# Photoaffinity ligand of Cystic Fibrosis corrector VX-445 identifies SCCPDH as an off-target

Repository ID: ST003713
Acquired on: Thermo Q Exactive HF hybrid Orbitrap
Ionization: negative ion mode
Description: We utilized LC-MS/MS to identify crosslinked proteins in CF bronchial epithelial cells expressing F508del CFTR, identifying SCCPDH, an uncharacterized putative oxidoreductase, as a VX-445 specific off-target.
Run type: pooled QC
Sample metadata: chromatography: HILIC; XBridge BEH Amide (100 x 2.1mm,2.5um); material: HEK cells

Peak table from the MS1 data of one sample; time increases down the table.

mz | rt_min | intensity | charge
464.059 | 5.96 | 3.1e4 | -
659.972 | 5.96 | 3.0e4 | -
723.968 | 5.97 | 6.6e4 | 1
655.980 | 5.97 | 5.9e4 | 1
791.956 | 5.97 | 4.0e4 | -
591.985 | 5.97 | 3.4e4 | -
600.035 | 5.97 | 4.3e4 | -
124.121 | 5.98 | 1.8e5 | -
668.023 | 5.98 | 3.5e4 | -
803.998 | 5.98 | 2.8e4 | -
124.006 | 5.99 | 1.7e5 | -
828.398 | 5.99 | 2.9e4 | -
736.010 | 5.99 | 3.3e4 | -
124.121 | 6.00 | 2.1e5 | -
116.071 | 6.00 | 1.4e5 | -
764.436 | 6.00 | 4.4e4 | -
832.424 | 6.00 | 4.0e4 | -
798.430 | 6.00 | 4.7e4 | -
866.417 | 6.00 | 3.5e4 | -
730.442 | 6.00 | 3.5e4 | -
532.047 | 6.00 | 3.3e4 | -
934.404 | 6.00 | 3.0e4 | -
896.386 | 6.00 | 3.0e4 | -
113.988 | 6.01 | 2.1e5 | -
900.411 | 6.01 | 3.3e4 | -
760.409 | 6.01 | 3.3e4 | -
260.097 | 6.03 | 3.4e4 | -
930.379 | 6.03 | 3.4e4 | -
303.354 | 6.03 | 3.0e4 | -
328.084 | 6.03 | 2.8e4 | -
112.980 | 6.04 | 1.0e5 | -
112.978 | 6.04 | 5.1e4 | -
124.121 | 6.05 | 1.7e5 | -
112.980 | 6.06 | 1.1e5 | -
112.689 | 6.07 | 5.0e4 | -
113.282 | 6.07 | 4.1e4 | -
658.891 | 6.07 | 3.4e4 | -
1019.831 | 6.08 | 3.4e4 | -
657.388 | 6.09 | 6.1e4 | -
963.867 | 6.09 | 3.3e4 | -
622.892 | 6.09 | 1.3e5 | -
691.882 | 6.09 | 4.6e4 | -
974.500 | 6.09 | 3.0e4 | -
112.981 | 6.10 | 1.2e5 | -
522.915 | 6.10 | 5.9e4 | -
113.006 | 6.10 | 4.9e4 | -
112.994 | 6.10 | 2.9e4 | -
112.980 | 6.10 | 1.9e5 | -
1042.501 | 6.10 | 3.5e4 | 3
906.176 | 6.10 | 3.4e4 | -
114.989 | 6.11 | 1.8e5 | -
589.969 | 6.11 | 8.8e4 | -
725.409 | 6.12 | 1.2e5 | -
657.956 | 6.12 | 8.2e4 | -
759.369 | 6.12 | 8.1e4 | 2
861.345 | 6.12 | 7.6e4 | 2
453.993 | 6.12 | 7.2e4 | -
521.981 | 6.12 | 5.5e4 | -
895.341 | 6.12 | 5.3e4 | -
1042.149 | 6.12 | 4.1e4 | -
318.018 | 6.12 | 3.4e4 | -
894.843 | 6.12 | 2.2e5 | -
996.824 | 6.12 | 1.7e5 | 1
962.830 | 6.12 | 1.7e5 | -
759.403 | 6.12 | 1.1e5 | -
725.375 | 6.12 | 9.9e4 | -
691.381 | 6.12 | 8.5e4 | -
827.352 | 6.12 | 7.7e4 | -
861.923 | 6.12 | 7.3e4 | -
623.394 | 6.12 | 4.0e4 | -
1036.329 | 6.12 | 3.9e4 | -
963.325 | 6.12 | 3.4e4 | -
895.384 | 6.13 | 1.2e5 | -
793.362 | 6.13 | 1.0e5 | 2
1030.818 | 6.13 | 9.9e4 | -
1019.487 | 6.13 | 5.3e4 | -
997.364 | 6.13 | 7.9e4 | -
181.976 | 6.13 | 7.4e4 | -
327.970 | 6.13 | 1.1e5 | -
963.371 | 6.13 | 9.4e4 | -
318.952 | 6.13 | 6.8e4 | -
386.006 | 6.13 | 5.4e4 | -
974.162 | 6.13 | 4.8e4 | -
114.055 | 6.14 | 1.4e5 | -
521.914 | 6.14 | 1.2e5 | -
827.856 | 6.14 | 4.1e4 | -
827.394 | 6.14 | 1.3e5 | -
793.398 | 6.14 | 1.2e5 | -
725.878 | 6.14 | 1.0e5 | -
182.043 | 6.14 | 1.0e5 | -
929.377 | 6.14 | 9.4e4 | -
725.943 | 6.14 | 8.1e4 | 1
827.893 | 6.14 | 5.0e4 | -
303.349 | 6.14 | 4.7e4 | -
590.903 | 6.14 | 4.6e4 | -
951.498 | 6.14 | 4.0e4 | -
759.938 | 6.14 | 3.1e4 | -
895.841 | 6.14 | 2.9e4 | -
1031.357 | 6.15 | 6.7e4 | -
929.911 | 6.15 | 6.4e4 | -
